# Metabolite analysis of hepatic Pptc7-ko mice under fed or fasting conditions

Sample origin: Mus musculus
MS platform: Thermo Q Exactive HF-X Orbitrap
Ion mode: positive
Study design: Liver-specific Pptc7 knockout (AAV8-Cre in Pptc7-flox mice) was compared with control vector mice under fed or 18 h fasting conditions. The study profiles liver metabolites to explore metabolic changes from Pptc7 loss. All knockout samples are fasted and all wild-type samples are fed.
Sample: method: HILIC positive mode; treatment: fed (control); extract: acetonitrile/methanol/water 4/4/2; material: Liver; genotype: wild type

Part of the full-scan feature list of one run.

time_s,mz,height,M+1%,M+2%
649,128.0818,3.4e6,6,-
649,386.2165,2.2e6,23,-
649,130.0608,1.7e6,-,-
649,150.0944,1.6e6,7,-
649,224.0694,7.5e5,-,-
649,396.1677,5.5e5,-,-
649,263.1708,5.3e5,-,-
649,896.1246,3.4e5,-,-
649,348.2010,2.8e5,-,-
650,87.0445,1.5e6,-,-
650,713.1299,2.8e5,-,-
650,319.1494,3.5e6,14,-
650,163.0710,1.6e6,-,-
650,874.1444,8.6e5,38,-
650,611.0251,5.6e5,-,-
650,145.6592,2.9e5,-,-
651,347.1554,1.6e6,-,-
651,305.1335,3.5e5,-,-
651,97.0287,2.9e6,8,-
651,567.0613,7.5e5,-,-
651,766.5151,4.5e5,62,-
651,332.1556,4.5e5,-,-
651,278.1230,2.9e5,-,-
651,358.1854,2.8e5,-,-
652,809.0102,2.4e6,22,-
652,360.2008,1.4e6,34,-
652,811.5080,6.9e5,-,-
652,642.0930,6.8e5,-,-
652,699.1141,4.9e5,-,-
652,130.1458,4.8e5,-,-
652,605.0165,4.2e5,-,-
652,552.0618,3.7e6,21,5
652,187.1074,1.9e6,11,-
652,80.0500,9.6e5,-,-
652,132.0541,7.2e5,-,-
652,150.0756,6.7e5,-,-
652,247.1284,5.9e5,-,-
652,87.0557,4.0e5,-,-
652,270.0637,3.9e5,-,-
652,341.1450,2.9e5,-,-
652,292.9816,2.8e5,-,-
653,144.1018,1.7e6,8,-
653,85.0288,1.5e6,-,-
653,219.0971,1.2e6,-,-
653,148.5025,9.7e5,-,-
653,147.6203,8.8e5,-,-
653,131.0469,3.9e5,-,-
653,149.0573,2.3e6,-,-
653,125.0709,1.3e6,-,-
653,426.9907,1.2e6,-,-
653,131.0338,1.1e6,-,-
653,172.0601,6.5e5,-,-
653,192.0240,3.4e5,-,-
654,249.1076,1.8e6,15,-
654,810.5048,1.2e6,-,-
654,328.1384,1.1e6,19,-
654,226.0373,8.3e5,-,-
654,700.0982,5.4e5,-,-
654,260.1601,4.6e5,-,-
654,99.0556,4.3e5,-,-
654,562.2634,3.5e5,-,-
654,758.5678,3.4e5,-,-
654,256.0923,3.1e5,-,-
654,487.1157,2.9e5,-,-
655,315.1293,1.0e6,9,-
655,172.0713,8.9e5,-,-
655,154.1336,8.4e5,-,-
655,291.1546,6.8e5,-,-
655,289.1752,6.5e5,-,-
655,462.0906,5.5e5,-,-
655,565.1366,3.0e5,-,-
655,254.0688,2.8e5,-,-
655,234.0869,3.0e6,15,-
655,374.1286,2.5e6,14,-
655,332.5611,1.7e6,22,-
655,272.0793,5.7e5,-,-
655,724.0824,4.3e5,-,-
655,74.0242,4.0e5,-,-
655,428.0358,3.9e5,-,-
655,116.0343,3.7e5,-,-
655,379.1523,3.2e5,-,-
656,542.0678,1.7e6,24,-
656,257.0892,1.6e6,8,-
656,379.0840,9.8e5,16,-
656,564.0498,9.5e5,21,-
656,524.0572,6.8e5,-,-
656,702.0708,3.8e5,-,-
656,70.0293,2.9e5,-,-
656,251.1233,2.8e5,-,-
656,189.0866,3.2e6,6,-
656,148.0793,3.0e6,11,-
656,284.1252,1.9e6,12,-
656,120.0656,1.3e6,-,-
656,276.1185,1.2e6,14,-
656,132.0655,5.0e5,-,-
656,310.1320,3.0e5,-,-
657,112.0395,5.4e5,-,-
657,214.1183,3.2e5,-,-
657,244.2631,2.8e5,-,-
657,160.1078,3.1e6,6,-
